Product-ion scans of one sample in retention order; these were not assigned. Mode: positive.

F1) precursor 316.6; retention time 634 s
mzs: [70.1, 71.2, 85.2, 88.2, 106.2, 256.5, 316.6, 316.6, 316.7, 316.7]
intensities: [34, 57, 34, 109, 224, 15, 68, 1000, 6, 7]

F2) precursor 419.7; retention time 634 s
mzs: [125.2, 137.2, 347.5, 387.6, 388.6, 403.6, 419.6, 419.6, 419.7, 419.7]
intensities: [46, 1000, 50, 292, 53, 55, 62, 196, 62, 396]

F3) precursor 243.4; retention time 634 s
mzs: [95.2, 119.2, 123.2, 147.3, 161.3, 179.3, 189.3, 207.3, 225.4, 243.4]
intensities: [105, 117, 129, 119, 481, 250, 106, 1000, 223, 135]

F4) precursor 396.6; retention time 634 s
mzs: [209.4, 273.5, 291.5, 301.5, 305.4, 319.5, 347.5, 348.5, 365.6, 379.6]
intensities: [248, 176, 199, 265, 413, 212, 1000, 194, 184, 829]

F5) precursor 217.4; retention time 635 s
mzs: [55.1, 83.2, 97.2, 107.2, 125.2, 135.2, 153.2, 185.3, 203.3, 217.3]
intensities: [658, 381, 1000, 361, 999, 173, 195, 167, 536, 139]

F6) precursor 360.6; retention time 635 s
mzs: [163.2, 215.4, 233.4, 261.4, 265.4, 275.4, 279.4, 293.5, 294.5, 311.5]
intensities: [214, 245, 329, 650, 280, 225, 380, 1000, 181, 129]

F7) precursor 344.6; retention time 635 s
mzs: [109.2, 121.2, 231.4, 235.4, 249.4, 277.5, 278.5, 295.5, 309.5, 327.5]
intensities: [111, 130, 129, 268, 282, 1000, 159, 181, 196, 126]

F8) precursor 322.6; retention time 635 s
mzs: [81.2, 86.2, 196.4, 245.4, 263.4, 273.5, 291.4, 305.5, 305.5, 322.6]
intensities: [74, 135, 312, 59, 61, 135, 67, 69, 65, 1000]

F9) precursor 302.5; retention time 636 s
mzs: [88.2, 95.2, 109.2, 111.2, 189.4, 207.4, 253.4, 256.5, 302.6, 302.6]
intensities: [205, 229, 233, 351, 1000, 166, 121, 205, 576, 134]

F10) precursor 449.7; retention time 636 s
mzs: [173.3, 285.4, 331.5, 399.6, 417.6, 418.6, 433.7, 449.7, 449.7, 449.8]
intensities: [473, 278, 274, 301, 1000, 296, 256, 956, 312, 438]

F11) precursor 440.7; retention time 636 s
mzs: [331.5, 345.5, 349.5, 359.5, 363.5, 373.5, 391.6, 391.6, 405.6, 423.6]
intensities: [357, 449, 295, 276, 337, 409, 1000, 333, 451, 515]

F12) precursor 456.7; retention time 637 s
mzs: [173.5, 329.5, 347.5, 361.6, 375.6, 389.6, 407.6, 407.6, 421.6, 456.8]
intensities: [665, 572, 448, 433, 429, 846, 608, 1000, 579, 455]

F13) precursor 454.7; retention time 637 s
mzs: [239.4, 327.5, 345.5, 359.5, 373.5, 387.6, 405.6, 419.6, 419.7, 437.7]
intensities: [274, 240, 275, 394, 308, 560, 1000, 408, 258, 535]

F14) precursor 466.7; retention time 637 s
mzs: [173.5, 339.5, 371.6, 399.6, 417.6, 431.6, 431.7, 435.6, 449.7, 449.7]
intensities: [472, 412, 502, 518, 1000, 671, 415, 403, 754, 446]

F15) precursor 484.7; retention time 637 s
mzs: [357.5, 375.6, 403.6, 417.6, 435.6, 435.6, 436.6, 449.7, 449.7, 467.7]
intensities: [397, 488, 479, 438, 427, 1000, 348, 754, 442, 428]

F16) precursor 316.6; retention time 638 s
mzs: [70.1, 71.2, 85.2, 88.2, 106.2, 316.6, 316.7, 316.7, 316.7]
intensities: [27, 34, 24, 94, 207, 1000, 4, 7, 3]

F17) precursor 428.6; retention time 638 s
mzs: [246.3, 273.3, 288.4, 289.4, 316.4, 372.5, 373.5, 385.5, 428.6, 428.7]
intensities: [4, 27, 30, 31, 51, 197, 37, 10, 1000, 6]

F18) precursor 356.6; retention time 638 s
mzs: [90.1, 95.2, 107.2, 123.2, 125.2, 189.3, 242.4, 249.4, 282.5, 338.6]
intensities: [1000, 390, 164, 199, 291, 407, 648, 294, 336, 278]

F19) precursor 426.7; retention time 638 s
mzs: [299.5, 317.5, 359.5, 370.5, 377.5, 377.6, 391.6, 409.6, 411.6, 426.6]
intensities: [120, 166, 119, 145, 238, 222, 152, 138, 192, 1000]

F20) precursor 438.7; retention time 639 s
mzs: [229.4, 329.5, 343.5, 343.5, 371.6, 389.5, 389.6, 403.6, 421.6, 421.6]
intensities: [1000, 290, 260, 314, 441, 347, 440, 397, 328, 519]

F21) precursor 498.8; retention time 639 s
mzs: [89.1, 173.5, 283.5, 375.6, 389.6, 403.6, 431.6, 449.6, 449.7, 463.7]
intensities: [530, 955, 1000, 473, 493, 491, 656, 833, 820, 875]

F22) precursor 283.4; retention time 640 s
mzs: [95.2, 111.2, 121.2, 149.2, 181.3, 195.4, 251.4, 265.4, 269.4, 283.4]
intensities: [75, 73, 102, 171, 93, 109, 210, 886, 154, 1000]

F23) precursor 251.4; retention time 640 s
mzs: [59.1, 81.2, 95.2, 111.2, 121.2, 149.2, 151.2, 191.3, 219.4, 251.4]
intensities: [525, 345, 408, 331, 382, 319, 739, 491, 414, 1000]

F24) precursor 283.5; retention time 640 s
mzs: [95.2, 111.2, 121.2, 149.2, 181.3, 195.4, 251.4, 265.4, 269.4, 283.4]
intensities: [146, 154, 136, 239, 152, 143, 221, 679, 348, 1000]

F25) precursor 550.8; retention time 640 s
mzs: [483.7, 501.7, 501.7, 515.7, 515.8, 532.9, 533.8, 533.8, 550.8, 551.0]
intensities: [93, 160, 126, 180, 145, 107, 154, 108, 182, 1000]

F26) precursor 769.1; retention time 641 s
mzs: [135.2, 159.3, 173.5, 245.4, 270.6, 343.5, 368.0, 720.0, 752.1, 769.2]
intensities: [92, 97, 1000, 109, 270, 104, 97, 116, 128, 125]

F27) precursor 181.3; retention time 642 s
mzs: [58.0, 93.2, 99.1, 99.1, 107.2, 117.1, 121.2, 140.1, 163.3, 181.3]
intensities: [268, 122, 281, 207, 166, 1000, 192, 710, 126, 341]

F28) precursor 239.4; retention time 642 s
mzs: [57.1, 95.2, 119.2, 121.2, 161.3, 179.3, 207.3, 211.4, 221.4, 239.4]
intensities: [552, 255, 257, 248, 323, 507, 555, 491, 283, 1000]

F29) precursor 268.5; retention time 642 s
mzs: [57.1, 81.2, 95.2, 107.2, 109.2, 195.3, 219.4, 237.4, 251.4, 268.5]
intensities: [82, 115, 104, 74, 71, 78, 91, 94, 84, 1000]

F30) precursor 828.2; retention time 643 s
mzs: [146.8, 146.9, 173.5, 196.4, 316.6, 323.5, 353.3, 557.2, 748.3, 828.2]
intensities: [260, 329, 396, 335, 1000, 269, 292, 265, 261, 295]

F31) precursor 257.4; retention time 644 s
mzs: [95.2, 105.2, 119.2, 147.3, 161.3, 179.3, 189.3, 207.3, 239.4, 243.4]
intensities: [137, 128, 158, 172, 456, 569, 253, 1000, 292, 135]

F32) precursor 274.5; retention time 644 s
mzs: [161.3, 179.3, 189.3, 207.3, 225.4, 239.4, 243.4, 257.4, 274.5, 274.5]
intensities: [335, 467, 189, 1000, 106, 423, 155, 134, 136, 427]

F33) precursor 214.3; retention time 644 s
mzs: [57.1, 71.2, 102.1, 173.1, 173.5, 214.3, 214.5]
intensities: [275, 167, 1000, 17, 28, 509, 36]

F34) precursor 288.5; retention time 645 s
mzs: [57.1, 109.2, 175.3, 211.4, 221.4, 224.4, 239.4, 242.4, 253.4, 288.6]
intensities: [72, 65, 62, 249, 194, 78, 1000, 125, 70, 407]

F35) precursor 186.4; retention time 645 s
mzs: [57.1, 63.0, 74.1, 104.1, 122.1, 130.3, 130.3, 145.1, 173.5, 186.4]
intensities: [47, 66, 85, 61, 112, 119, 191, 59, 33, 1000]

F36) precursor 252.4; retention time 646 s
mzs: [59.1, 81.2, 119.2, 150.2, 173.5, 173.5, 192.3, 193.3, 221.4, 252.4]
intensities: [88, 85, 117, 395, 252, 275, 1000, 85, 95, 241]

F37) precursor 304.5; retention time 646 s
mzs: [97.2, 113.2, 153.3, 177.3, 187.3, 205.3, 223.4, 241.4, 242.4, 255.4]
intensities: [51, 52, 275, 117, 56, 216, 261, 1000, 65, 423]

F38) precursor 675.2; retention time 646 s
mzs: [115.2, 117.2, 173.5, 175.3, 233.4, 291.5, 349.6, 658.1, 659.1, 675.2]
intensities: [89, 1000, 270, 640, 300, 113, 76, 138, 107, 345]

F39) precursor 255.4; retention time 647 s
mzs: [97.2, 102.1, 125.2, 135.3, 153.3, 177.3, 205.3, 214.3, 223.4, 241.4]
intensities: [273, 225, 217, 208, 1000, 290, 381, 273, 433, 432]

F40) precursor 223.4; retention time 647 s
mzs: [81.2, 97.2, 114.1, 125.2, 132.1, 155.1, 177.3, 183.2, 205.3, 223.4]
intensities: [372, 453, 1000, 431, 396, 725, 402, 497, 673, 928]

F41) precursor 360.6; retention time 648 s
mzs: [233.4, 251.4, 261.4, 262.4, 279.4, 293.5, 294.5, 325.5, 329.5, 360.6]
intensities: [107, 70, 1000, 163, 177, 577, 110, 75, 76, 72]

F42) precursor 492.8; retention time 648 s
mzs: [284.6, 285.6, 302.6, 303.6, 326.6, 367.7, 443.6, 474.8, 475.7, 492.8]
intensities: [422, 87, 437, 104, 107, 92, 101, 121, 116, 1000]

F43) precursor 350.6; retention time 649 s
mzs: [173.5, 213.3, 215.4, 273.4, 297.5, 315.5, 316.5, 319.5, 333.5, 350.6]
intensities: [174, 272, 344, 171, 431, 1000, 241, 183, 398, 505]

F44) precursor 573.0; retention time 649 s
mzs: [107.2, 128.2, 173.5, 505.7, 555.8, 572.8, 572.9, 572.9, 573.0, 573.0]
intensities: [28, 41, 110, 34, 44, 45, 28, 29, 1000, 29]

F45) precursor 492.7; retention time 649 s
mzs: [284.6, 302.6, 326.6, 367.7, 443.6, 456.8, 457.7, 474.8, 475.7, 492.8]
intensities: [394, 505, 99, 91, 87, 88, 98, 117, 115, 1000]

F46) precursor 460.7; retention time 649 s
mzs: [173.5, 293.5, 411.6, 428.7, 429.6, 443.6, 443.7, 460.7, 460.7, 460.8]
intensities: [525, 231, 240, 1000, 284, 283, 236, 375, 192, 228]

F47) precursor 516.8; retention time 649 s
mzs: [173.5, 184.3, 403.6, 437.6, 467.7, 467.7, 499.7, 499.8, 516.7, 516.8]
intensities: [1000, 571, 417, 648, 450, 454, 580, 565, 525, 470]

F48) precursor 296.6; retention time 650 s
mzs: [69.1, 81.2, 86.2, 95.2, 173.5, 205.3, 210.4, 265.4, 283.4, 296.6]
intensities: [40, 47, 1000, 39, 46, 58, 385, 106, 87, 67]

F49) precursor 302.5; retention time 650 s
mzs: [95.2, 97.2, 111.2, 123.2, 135.3, 189.4, 207.4, 235.4, 253.4, 302.6]
intensities: [145, 122, 179, 117, 142, 517, 127, 119, 1000, 205]

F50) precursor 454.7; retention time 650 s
mzs: [239.4, 327.5, 345.5, 373.5, 377.6, 387.6, 405.6, 419.6, 419.7, 437.7]
intensities: [535, 291, 325, 296, 300, 459, 1000, 514, 406, 543]

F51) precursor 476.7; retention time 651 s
mzs: [96.2, 173.5, 187.3, 188.3, 289.4, 378.7, 427.6, 459.7, 459.7, 476.7]
intensities: [1000, 387, 267, 251, 234, 609, 267, 234, 316, 318]

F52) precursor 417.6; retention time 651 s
mzs: [111.2, 129.2, 173.5, 201.3, 318.5, 350.6, 369.6, 401.6, 417.6, 417.6]
intensities: [240, 276, 231, 506, 463, 171, 161, 413, 1000, 589]

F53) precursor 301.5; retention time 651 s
mzs: [69.1, 81.2, 95.2, 109.2, 111.2, 119.2, 225.4, 253.4, 301.4, 301.5]
intensities: [133, 208, 316, 245, 112, 114, 138, 1000, 113, 233]

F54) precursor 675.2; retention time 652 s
mzs: [115.2, 117.2, 173.5, 175.3, 233.4, 291.5, 349.6, 658.1, 659.1, 675.2]
intensities: [173, 1000, 73, 657, 323, 177, 74, 169, 100, 318]

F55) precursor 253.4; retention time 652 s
mzs: [67.1, 81.2, 93.2, 95.2, 133.2, 137.2, 175.3, 179.3, 225.4, 253.4]
intensities: [126, 229, 207, 154, 132, 211, 127, 214, 259, 1000]

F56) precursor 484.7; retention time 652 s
mzs: [320.6, 321.6, 375.6, 403.6, 417.6, 417.6, 435.6, 449.7, 467.7, 484.9]
intensities: [1000, 383, 320, 337, 329, 319, 629, 310, 297, 278]

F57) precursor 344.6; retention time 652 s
mzs: [81.2, 95.2, 121.2, 139.2, 173.5, 231.4, 249.4, 259.4, 277.5, 295.5]
intensities: [249, 290, 270, 278, 251, 286, 321, 388, 1000, 579]

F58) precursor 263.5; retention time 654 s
mzs: [57.1, 71.2, 89.1, 107.2, 130.2, 133.2, 151.2, 231.4, 263.4, 263.5]
intensities: [417, 369, 1000, 55, 110, 148, 627, 38, 45, 30]

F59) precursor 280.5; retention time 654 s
mzs: [57.1, 71.2, 89.1, 133.2, 151.2, 165.3, 207.3, 239.4, 249.4, 280.4]
intensities: [261, 237, 720, 158, 1000, 104, 219, 171, 495, 230]

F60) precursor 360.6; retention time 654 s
mzs: [155.2, 223.4, 233.4, 251.4, 279.4, 280.4, 293.5, 311.5, 329.5, 360.7]
intensities: [91, 95, 116, 493, 1000, 185, 167, 134, 129, 153]

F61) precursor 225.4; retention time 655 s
mzs: [81.2, 95.2, 119.2, 123.2, 141.1, 161.3, 171.3, 179.3, 189.3, 225.4]
intensities: [592, 691, 469, 346, 408, 1000, 342, 441, 387, 920]

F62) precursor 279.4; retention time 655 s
mzs: [95.2, 173.5, 201.2, 201.3, 219.3, 219.4, 220.3, 279.4, 279.4, 279.5]
intensities: [28, 27, 101, 27, 328, 44, 31, 1000, 367, 46]

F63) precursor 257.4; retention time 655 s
mzs: [81.2, 95.2, 119.2, 133.2, 161.3, 171.3, 179.3, 189.3, 207.3, 243.4]
intensities: [157, 216, 129, 116, 581, 151, 371, 221, 262, 1000]

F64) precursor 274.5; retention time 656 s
mzs: [95.2, 161.3, 171.3, 179.3, 189.3, 207.3, 225.4, 239.4, 243.4, 274.5]
intensities: [147, 468, 109, 450, 217, 602, 333, 337, 1000, 270]

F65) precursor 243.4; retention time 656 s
mzs: [81.2, 95.2, 119.2, 161.3, 171.3, 179.3, 189.3, 207.3, 225.4, 243.4]
intensities: [274, 402, 232, 846, 214, 545, 358, 206, 346, 1000]

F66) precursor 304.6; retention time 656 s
mzs: [58.1, 91.1, 212.4, 213.5, 304.6]
intensities: [134, 374, 248, 14, 1000]

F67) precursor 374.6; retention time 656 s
mzs: [187.3, 229.4, 247.4, 248.4, 257.4, 261.4, 275.4, 293.5, 307.5, 325.5]
intensities: [176, 322, 1000, 135, 187, 265, 413, 463, 278, 331]

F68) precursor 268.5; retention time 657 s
mzs: [57.1, 71.2, 95.2, 173.5, 191.3, 195.3, 208.4, 219.4, 255.4, 268.5]
intensities: [58, 62, 88, 88, 84, 57, 129, 96, 172, 1000]

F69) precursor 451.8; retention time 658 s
mzs: [268.5, 269.5, 343.5, 385.5, 403.6, 403.6, 435.6, 435.7, 451.6, 451.8]
intensities: [1000, 144, 22, 19, 30, 19, 30, 23, 19, 190]

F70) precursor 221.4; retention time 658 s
mzs: [119.2, 120.2, 123.2, 133.2, 145.2, 151.2, 161.3, 173.5, 173.5, 221.4]
intensities: [96, 149, 69, 150, 52, 137, 385, 170, 55, 1000]

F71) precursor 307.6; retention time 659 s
mzs: [69.1, 71.2, 89.1, 130.2, 133.2, 173.5, 177.3, 195.3, 307.5, 307.6]
intensities: [86, 535, 1000, 101, 281, 227, 68, 230, 92, 150]

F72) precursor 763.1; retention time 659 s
mzs: [163.2, 173.5, 173.5, 173.6, 246.8, 310.6, 316.5, 365.0, 484.7, 502.8]
intensities: [163, 139, 1000, 213, 111, 104, 111, 109, 127, 142]

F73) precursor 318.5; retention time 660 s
mzs: [81.2, 109.2, 109.2, 127.2, 173.3, 191.3, 223.4, 251.4, 269.4, 277.4]
intensities: [1000, 223, 195, 196, 202, 180, 206, 181, 500, 194]

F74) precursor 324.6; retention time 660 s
mzs: [71.2, 81.2, 89.1, 133.2, 195.3, 261.4, 265.4, 275.4, 293.5, 307.6]
intensities: [394, 130, 1000, 315, 421, 280, 128, 128, 241, 759]

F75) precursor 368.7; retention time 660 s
mzs: [71.2, 89.1, 133.2, 173.5, 268.5, 288.6, 289.6, 319.5, 351.6, 368.6]
intensities: [224, 612, 332, 134, 298, 1000, 182, 137, 519, 621]

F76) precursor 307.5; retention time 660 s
mzs: [71.2, 89.1, 133.2, 195.3, 275.4, 275.5, 289.5, 307.5, 307.5, 307.6]
intensities: [478, 1000, 334, 272, 181, 121, 100, 375, 150, 145]

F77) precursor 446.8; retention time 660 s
mzs: [81.2, 95.2, 109.2, 136.2, 137.2, 173.5, 415.6, 429.7, 446.8, 446.8]
intensities: [26, 28, 30, 1000, 38, 37, 27, 39, 649, 277]

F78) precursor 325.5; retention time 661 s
mzs: [81.2, 95.1, 95.2, 173.5, 215.4, 219.4, 251.4, 261.4, 275.5, 293.5]
intensities: [269, 249, 260, 248, 246, 237, 255, 1000, 252, 833]

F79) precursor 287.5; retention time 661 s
mzs: [81.2, 111.2, 149.3, 159.3, 167.3, 177.3, 195.3, 205.3, 223.4, 241.4]
intensities: [167, 486, 170, 133, 641, 177, 379, 265, 669, 1000]

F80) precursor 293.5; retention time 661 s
mzs: [95.1, 95.2, 121.2, 135.2, 215.4, 219.4, 233.4, 251.4, 261.4, 293.5]
intensities: [110, 106, 101, 103, 212, 231, 216, 98, 1000, 326]

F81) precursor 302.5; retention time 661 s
mzs: [81.2, 95.2, 101.2, 173.5, 174.3, 192.3, 225.4, 253.4, 302.6, 302.6]
intensities: [63, 73, 81, 69, 110, 114, 131, 1000, 97, 86]

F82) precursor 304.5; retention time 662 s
mzs: [111.2, 167.3, 177.3, 195.3, 205.3, 223.4, 241.4, 242.4, 255.4, 304.6]
intensities: [175, 262, 73, 160, 125, 176, 1000, 67, 315, 70]

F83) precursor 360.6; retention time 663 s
mzs: [113.2, 219.4, 233.4, 251.4, 261.4, 262.4, 279.4, 293.5, 294.5, 325.5]
intensities: [107, 145, 104, 425, 1000, 139, 179, 773, 129, 111]

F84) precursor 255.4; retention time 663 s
mzs: [81.2, 83.1, 111.2, 149.3, 167.3, 177.3, 195.3, 205.3, 223.4, 241.4]
intensities: [256, 311, 772, 237, 1000, 285, 497, 314, 556, 614]

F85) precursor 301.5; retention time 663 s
mzs: [81.2, 95.2, 107.2, 109.2, 125.2, 131.2, 149.3, 173.3, 191.3, 223.4]
intensities: [275, 307, 141, 127, 114, 142, 148, 1000, 865, 481]

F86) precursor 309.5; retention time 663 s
mzs: [59.1, 107.2, 173.5, 231.4, 249.4, 259.4, 277.5, 291.5, 309.5, 309.5]
intensities: [172, 64, 76, 51, 55, 52, 173, 141, 1000, 104]

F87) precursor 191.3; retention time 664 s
mzs: [81.2, 91.1, 93.2, 107.2, 117.2, 131.2, 173.3, 173.5, 191.3, 191.3]
intensities: [130, 208, 196, 279, 143, 366, 586, 175, 203, 1000]

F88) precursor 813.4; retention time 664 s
mzs: [162.6, 173.5, 173.5, 205.0, 313.6, 314.6, 315.6, 461.3, 553.1, 554.1]
intensities: [104, 1000, 189, 111, 532, 321, 104, 106, 229, 138]

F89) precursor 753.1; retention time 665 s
mzs: [160.1, 169.2, 173.5, 272.0, 277.0, 277.9, 298.3, 332.3, 753.1, 753.2]
intensities: [91, 90, 1000, 88, 95, 87, 85, 99, 191, 98]

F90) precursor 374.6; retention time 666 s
mzs: [165.2, 247.4, 265.4, 275.4, 279.5, 293.5, 294.5, 307.5, 325.5, 333.5]
intensities: [944, 127, 301, 337, 84, 1000, 181, 215, 99, 259]

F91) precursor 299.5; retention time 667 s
mzs: [81.2, 83.2, 95.2, 109.2, 121.2, 125.2, 203.4, 235.4, 249.4, 263.5]
intensities: [276, 209, 442, 385, 442, 247, 1000, 268, 244, 174]

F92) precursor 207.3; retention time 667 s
mzs: [81.2, 85.0, 89.1, 95.2, 103.1, 119.2, 126.1, 144.1, 161.3, 207.3]
intensities: [128, 1000, 132, 149, 173, 137, 312, 230, 172, 417]

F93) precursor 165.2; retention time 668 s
mzs: [77.1, 79.1, 81.2, 95.1, 107.1, 122.2, 135.2, 150.2, 165.2, 165.3]
intensities: [25, 33, 22, 61, 118, 215, 32, 184, 1000, 85]

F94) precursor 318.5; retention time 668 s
mzs: [81.2, 95.2, 111.2, 173.3, 175.3, 191.3, 193.4, 223.4, 237.4, 269.4]
intensities: [156, 209, 177, 983, 203, 757, 229, 1000, 350, 426]

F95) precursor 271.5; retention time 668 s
mzs: [95.2, 123.2, 175.3, 185.3, 193.4, 203.3, 221.4, 239.4, 257.4, 271.4]
intensities: [93, 119, 253, 146, 172, 158, 1000, 431, 186, 121]

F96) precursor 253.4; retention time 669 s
mzs: [81.2, 95.2, 123.2, 175.3, 185.3, 193.4, 203.3, 221.4, 225.4, 253.4]
intensities: [212, 310, 239, 310, 262, 201, 373, 1000, 384, 558]

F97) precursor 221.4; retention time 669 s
mzs: [81.2, 95.2, 105.2, 119.2, 123.2, 137.2, 175.3, 185.3, 203.3, 221.4]
intensities: [368, 584, 299, 449, 834, 411, 766, 623, 646, 1000]

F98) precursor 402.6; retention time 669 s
mzs: [169.2, 249.4, 265.4, 279.4, 281.4, 282.4, 303.5, 313.5, 317.5, 335.5]
intensities: [162, 109, 186, 102, 1000, 150, 200, 295, 93, 169]

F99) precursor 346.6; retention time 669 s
mzs: [95.2, 109.2, 153.2, 215.4, 233.4, 251.4, 261.4, 265.5, 279.5, 311.5]
intensities: [337, 264, 339, 323, 354, 288, 372, 500, 1000, 445]

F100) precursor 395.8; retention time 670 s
mzs: [173.5, 197.4, 347.5, 361.6, 377.7, 378.7, 379.6, 395.6, 395.6, 395.8]
intensities: [209, 528, 178, 139, 396, 106, 142, 119, 193, 1000]

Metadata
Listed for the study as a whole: Synechococcus, environmental samples
Mass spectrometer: Orbitrap ID-X
Sample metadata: method: Orbitrap ID-X, positive mode, MS2; extract: PPL solid-phase extraction
Title: DOM Interlab-LCMS 2021 - lab13
Repository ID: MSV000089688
